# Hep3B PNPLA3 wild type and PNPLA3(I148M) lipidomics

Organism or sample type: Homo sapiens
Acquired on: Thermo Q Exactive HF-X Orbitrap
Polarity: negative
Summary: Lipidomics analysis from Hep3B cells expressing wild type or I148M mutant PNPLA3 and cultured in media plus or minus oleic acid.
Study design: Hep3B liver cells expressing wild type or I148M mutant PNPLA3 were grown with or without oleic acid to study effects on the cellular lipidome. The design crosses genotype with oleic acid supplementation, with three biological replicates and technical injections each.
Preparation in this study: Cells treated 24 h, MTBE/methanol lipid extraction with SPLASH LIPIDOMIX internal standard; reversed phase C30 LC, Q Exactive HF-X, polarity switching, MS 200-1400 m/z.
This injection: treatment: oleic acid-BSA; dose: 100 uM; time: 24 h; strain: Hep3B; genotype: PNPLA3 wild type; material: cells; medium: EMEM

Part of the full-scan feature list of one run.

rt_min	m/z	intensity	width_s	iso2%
8.83	203.0597	4.3e4	25	-
8.85	244.9852	1.3e5	145	-
8.85	233.9303	8.1e4	9	-
8.86	430.0690	7.4e4	13	-
8.86	344.9789	5.6e4	15	-
8.88	248.9726	1.6e5	279	-
8.88	764.6067	7.9e4	14	-
8.89	749.6023	3.2e5	16	-
8.89	407.1686	1.6e5	39	-
8.89	333.0952	4.4e4	6	-
8.91	236.9299	9.0e4	12	-
8.92	1023.4796	2.5e5	9	-
8.92	214.4019	2.5e5	10	-
8.92	743.4871	2.0e5	6	-
8.92	816.6070	1.8e5	7	-
8.92	895.5487	1.7e5	8	-
8.92	204.8848	1.1e5	10	-
8.92	933.4998	6.9e4	11	-
8.92	791.6125	6.7e4	14	-
8.94	681.6149	3.2e5	7	-
8.94	763.6042	3.2e5	11	-
8.94	473.2824	2.6e5	10	-
8.94	841.6268	2.1e5	7	-
8.94	481.3321	2.0e5	9	-
8.94	905.6042	1.8e5	9	-
8.94	1017.4621	1.3e5	13	-
8.94	204.8793	1.3e5	7	-
8.94	903.4792	1.1e5	9	-
8.94	302.8317	1.1e5	7	-
8.94	794.5542	1.0e5	11	-
8.94	236.1052	1.0e5	13	-
8.94	1085.4492	1.0e5	17	-
8.94	207.0882	8.8e4	18	-
8.94	218.8774	8.7e4	13	-
8.94	462.3227	7.8e4	9	-
8.94	229.1439	7.3e4	8	-
8.95	949.4746	3.3e5	9	-
8.95	249.9635	2.7e5	37	-
8.95	727.6000	2.5e5	6	-
8.95	829.5919	2.1e5	12	-
